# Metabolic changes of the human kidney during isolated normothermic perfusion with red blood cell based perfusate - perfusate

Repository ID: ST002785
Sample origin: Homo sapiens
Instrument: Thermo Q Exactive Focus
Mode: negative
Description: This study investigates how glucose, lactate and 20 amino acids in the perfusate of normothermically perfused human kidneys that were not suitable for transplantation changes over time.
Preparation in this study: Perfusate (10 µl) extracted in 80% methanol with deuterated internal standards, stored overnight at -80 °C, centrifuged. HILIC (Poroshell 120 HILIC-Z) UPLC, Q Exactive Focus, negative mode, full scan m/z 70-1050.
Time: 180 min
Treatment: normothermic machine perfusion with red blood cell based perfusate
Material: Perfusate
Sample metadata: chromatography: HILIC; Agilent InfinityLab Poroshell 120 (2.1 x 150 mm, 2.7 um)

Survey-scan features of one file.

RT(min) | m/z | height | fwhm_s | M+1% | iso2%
20.86 | 119.070 | 3.0e4 | 19 | - | -
20.88 | 76.970 | 1.4e5 | 19 | - | -
20.90 | 162.893 | 3.5e4 | 274 | - | -
20.93 | 76.970 | 1.4e5 | 2 | - | -
20.93 | 96.977 | 1.4e5 | 2 | - | -
21.01 | 76.970 | 1.4e5 | 25 | - | -
21.08 | 237.871 | 3.4e4 | 142 | - | -
21.19 | 96.977 | 1.5e5 | 7 | - | -
21.22 | 140.986 | 4.3e4 | 6 | - | -
21.24 | 370.060 | 1.5e5 | 215 | - | -
21.24 | 96.977 | 1.5e5 | 3 | - | -
21.24 | 240.870 | 4.8e4 | 171 | - | -
21.25 | 140.986 | 4.4e4 | 12 | - | -
21.29 | 96.977 | 1.5e5 | 4 | - | -
21.38 | 76.970 | 1.3e5 | 4 | - | -
21.38 | 234.872 | 3.0e4 | 156 | - | -
21.39 | 96.977 | 1.4e5 | 13 | - | -
21.45 | 171.139 | 1.2e5 | 589 | - | -
21.45 | 308.060 | 1.1e5 | 205 | - | -
21.45 | 468.029 | 5.7e4 | 144 | - | -
21.54 | 76.970 | 1.4e5 | 92 | - | -
21.56 | 141.923 | 4.8e4 | 41 | - | -
21.56 | 238.870 | 3.5e4 | 175 | - | -
21.65 | 188.965 | 3.5e4 | 192 | - | -
21.72 | 140.986 | 4.6e4 | 49 | - | -
21.75 | 96.977 | 1.4e5 | 7 | - | -
21.75 | 324.051 | 6.1e4 | 144 | - | -
21.87 | 96.977 | 1.4e5 | 6 | - | -
21.88 | 205.159 | 1.8e5 | 168 | - | -
21.91 | 123.988 | 6.9e4 | 222 | - | -
21.95 | 96.977 | 1.3e5 | 14 | - | -
21.96 | 174.956 | 4.5e4 | 3 | - | -
21.96 | 141.011 | 3.5e4 | 4 | - | -
22.00 | 174.955 | 3.7e4 | 20 | - | -
22.02 | 174.956 | 4.4e4 | 14 | - | -
22.05 | 118.004 | 3.7e4 | 171 | - | -
22.09 | 118.927 | 8.0e4 | 243 | - | -
22.12 | 404.014 | 6.4e4 | 142 | - | -
22.20 | 196.853 | 3.5e4 | 109 | - | -
22.20 | 206.163 | 3.0e4 | 131 | - | -
22.21 | 322.055 | 1.4e5 | 144 | - | -
22.23 | 171.831 | 3.9e4 | 105 | - | -
22.30 | 140.986 | 4.3e4 | 17 | - | -
22.31 | 336.898 | 6.2e4 | 150 | - | -
22.36 | 111.020 | 9.8e4 | 193 | - | -
22.39 | 116.010 | 5.3e4 | 117 | - | -
22.39 | 214.047 | 4.2e4 | 168 | - | -
22.45 | 115.076 | 8.2e4 | 258 | - | -
22.46 | 276.931 | 1.4e5 | 113 | - | -
22.46 | 339.199 | 5.0e4 | 111 | - | -
22.46 | 394.867 | 3.2e4 | 85 | - | -
22.49 | 114.934 | 1.2e5 | 245 | - | -
22.50 | 281.248 | 1.6e5 | 110 | - | -
22.50 | 167.836 | 6.4e4 | 105 | - | -
22.51 | 198.954 | 6.7e4 | 145 | - | -
22.51 | 215.138 | 3.7e4 | 137 | - | -
22.52 | 163.008 | 3.4e4 | 159 | - | -
22.56 | 85.999 | 1.1e5 | 171 | - | -
22.56 | 140.986 | 4.2e4 | 8 | - | -
22.58 | 227.201 | 2.0e5 | 135 | 18 | -
22.58 | 282.251 | 3.3e4 | 85 | - | -
22.62 | 98.967 | 7.4e4 | 169 | - | -
22.62 | 137.892 | 3.5e4 | 85 | - | -
22.64 | 214.070 | 2.2e5 | 216 | - | -
22.64 | 148.096 | 8.4e4 | 144 | - | -
22.64 | 199.170 | 7.4e4 | 274 | - | -
22.64 | 194.093 | 4.4e4 | 120 | - | -
22.67 | 141.011 | 3.6e4 | 3 | - | -
22.68 | 194.856 | 3.8e4 | 103 | - | -
22.69 | 151.043 | 3.0e4 | 87 | - | -
22.71 | 158.939 | 1.1e5 | 188 | - | -
22.71 | 176.983 | 8.6e4 | 253 | - | -
22.71 | 119.061 | 6.7e4 | 127 | - | -
22.72 | 96.977 | 1.1e5 | 11 | - | -
22.72 | 161.072 | 3.0e4 | 212 | - | -
22.73 | 135.092 | 9.8e4 | 99 | 11 | -
22.73 | 311.168 | 7.4e4 | 144 | - | -
22.73 | 137.072 | 5.3e4 | 98 | - | -
22.73 | 160.935 | 4.4e4 | 67 | - | -
22.74 | 219.175 | 9.6e4 | 184 | - | -
22.75 | 210.088 | 1.2e5 | 119 | - | -
22.75 | 178.963 | 3.3e4 | 131 | - | -
22.75 | 161.913 | 1.3e5 | 105 | - | -
22.75 | 145.077 | 1.1e5 | 143 | - | -
22.75 | 325.184 | 7.1e4 | 150 | - | -
22.75 | 146.024 | 5.7e4 | 151 | - | -
22.75 | 209.129 | 3.9e4 | 85 | - | -
22.75 | 150.075 | 3.4e4 | 70 | - | -
22.75 | 293.176 | 3.3e4 | 85 | - | -
22.76 | 248.973 | 1.9e5 | 182 | - | -
22.76 | 294.831 | 2.9e4 | 85 | - | -
22.77 | 349.073 | 1.9e5 | 136 | - | -
22.77 | 129.092 | 7.0e4 | 249 | - | -
22.77 | 269.248 | 6.1e4 | 113 | - | -
22.77 | 316.889 | 5.9e4 | 144 | - | -
22.77 | 275.935 | 3.7e4 | 99 | - | -
22.77 | 194.939 | 3.0e4 | 82 | - | -
22.77 | 213.186 | 2.9e4 | 193 | - | -
22.77 | 298.913 | 3.9e4 | 70 | - | -
22.77 | 339.926 | 3.4e4 | 84 | - | -
22.79 | 161.108 | 8.8e4 | 135 | - | -
22.81 | 172.088 | 9.2e4 | 150 | 11 | -
22.81 | 217.853 | 9.0e4 | 96 | - | -
22.81 | 235.120 | 4.3e4 | 110 | - | -
22.81 | 279.232 | 3.2e4 | 71 | - | -
22.81 | 169.834 | 7.5e4 | 105 | - | -
22.81 | 140.986 | 4.2e4 | 21 | - | -
22.83 | 123.056 | 2.1e5 | 137 | 9 | -
22.83 | 141.923 | 6.6e4 | 86 | - | -
22.85 | 151.051 | 1.5e5 | 136 | - | -
22.87 | 253.217 | 1.2e5 | 110 | - | -
22.87 | 243.899 | 9.2e4 | 96 | - | -
22.87 | 189.139 | 8.8e4 | 120 | - | -
22.87 | 180.078 | 4.5e4 | 115 | - | -
22.87 | 248.080 | 4.3e4 | 8 | - | -
22.87 | 270.088 | 5.7e4 | 150 | - | -
22.87 | 245.894 | 3.6e4 | 79 | - | -
22.88 | 214.135 | 2.5e5 | 190 | - | -
22.88 | 206.942 | 2.4e5 | 149 | - | -
22.88 | 284.267 | 2.4e5 | 120 | - | -
22.88 | 187.107 | 2.0e5 | 175 | - | -
22.88 | 132.868 | 1.3e5 | 125 | - | -
22.88 | 135.894 | 1.3e5 | 102 | - | -
22.88 | 201.122 | 6.5e4 | 164 | - | -
22.88 | 134.080 | 3.1e4 | 120 | - | -
22.88 | 139.016 | 2.9e4 | 128 | - | -
22.89 | 101.981 | 3.4e4 | 68 | - | -
22.91 | 175.124 | 5.8e4 | 131 | - | -
22.91 | 257.239 | 3.9e4 | 119 | - | -
22.91 | 136.863 | 3.0e4 | 106 | - | -
22.93 | 96.977 | 1.1e5 | 11 | - | -
22.93 | 141.067 | 3.2e4 | 81 | - | -
22.93 | 126.905 | 3.7e4 | 115 | - | -
22.94 | 81.046 | 1.1e5 | 102 | - | -
22.94 | 132.900 | 6.8e4 | 108 | - | -
22.94 | 357.937 | 4.6e4 | 60 | - | -
22.94 | 333.131 | 3.1e4 | 81 | - | -
22.94 | 191.107 | 3.0e4 | 164 | - | -
22.95 | 101.061 | 1.0e5 | 181 | - | -
22.95 | 183.096 | 6.8e4 | 100 | - | -
22.95 | 131.061 | 3.8e4 | 129 | - | -
22.96 | 134.973 | 8.7e4 | 154 | - | -
22.97 | 84.009 | 1.1e5 | 145 | - | -
22.98 | 241.217 | 1.2e5 | 129 | - | -
22.98 | 96.986 | 7.9e4 | 154 | - | -
22.98 | 257.939 | 3.4e4 | 133 | - | -
22.98 | 371.054 | 3.3e4 | 46 | - | -
22.98 | 221.104 | 1.7e5 | 115 | - | -
22.98 | 158.956 | 7.9e4 | 120 | - | -
22.98 | 192.077 | 4.4e4 | 115 | - | -
22.98 | 214.859 | 4.2e4 | 84 | - | -
22.98 | 319.152 | 3.8e4 | 91 | - | -
23.00 | 160.954 | 7.2e4 | 133 | - | -
23.00 | 146.966 | 2.7e5 | 59 | - | -
23.00 | 164.091 | 4.1e4 | 110 | - | -
23.00 | 258.920 | 4.1e4 | 108 | - | -
23.00 | 297.152 | 3.2e4 | 76 | - | -
23.32 | 324.051 | 5.2e4 | 25 | - | -
23.32 | 96.977 | 5.1e4 | 17 | - | -
23.34 | 322.055 | 1.4e5 | 23 | 11 | -
23.40 | 232.924 | 1.1e5 | 2 | - | -
23.40 | 173.957 | 5.1e4 | 25 | 12 | -
23.40 | 232.979 | 4.6e4 | 2 | - | -
23.40 | 154.947 | 4.4e4 | 24 | - | -
23.40 | 174.954 | 3.2e4 | 17 | - | -
23.40 | 310.901 | 3.2e4 | 1 | - | -
23.41 | 133.066 | 1.2e5 | 12 | - | -
23.41 | 187.051 | 8.4e4 | 24 | - | -
23.41 | 114.936 | 2.9e4 | 13 | - | -
23.42 | 96.977 | 6.5e4 | 6 | - | -
23.42 | 218.852 | 5.4e4 | 11 | - | -
23.42 | 316.889 | 4.9e4 | 12 | - | -
23.42 | 156.921 | 3.4e4 | 11 | - | -
23.42 | 123.902 | 3.3e4 | 13 | - | -
23.43 | 217.853 | 2.3e5 | 11 | - | -
23.43 | 160.935 | 7.9e4 | 11 | - | -
23.43 | 394.867 | 4.1e4 | 11 | 33 | -
23.52 | 83.025 | 8.3e4 | 11 | - | -
23.52 | 84.009 | 4.2e4 | 17 | - | -
23.52 | 106.041 | 4.1e4 | 10 | - | -
23.53 | 219.175 | 2.1e5 | 26 | 14 | -
23.53 | 76.970 | 8.5e4 | 27 | - | -
23.53 | 272.883 | 8.4e4 | 13 | - | -
23.53 | 152.035 | 6.9e4 | 18 | - | -
23.54 | 149.108 | 2.2e5 | 20 | - | -
23.54 | 137.024 | 1.2e5 | 3 | - | -
23.54 | 109.040 | 1.1e5 | 14 | - | -
23.54 | 123.056 | 8.6e4 | 11 | - | -
23.54 | 96.977 | 7.3e4 | 6 | - | -
23.54 | 86.025 | 4.1e4 | 3 | - | -
23.54 | 101.981 | 4.1e4 | 12 | - | -
23.54 | 145.077 | 3.4e4 | 12 | - | -
23.54 | 114.934 | 2.3e5 | 11 | - | -
23.54 | 305.081 | 2.2e5 | 2 | 24 | 7
23.54 | 294.831 | 2.1e5 | 10 | 28 | 7
23.54 | 151.040 | 1.8e5 | 2 | 9 | -
23.54 | 404.014 | 1.7e5 | 11 | 20 | -
23.54 | 85.999 | 1.5e5 | 10 | - | -
23.54 | 201.906 | 1.5e5 | 3 | - | -
23.54 | 135.894 | 1.5e5 | 10 | 6 | 21
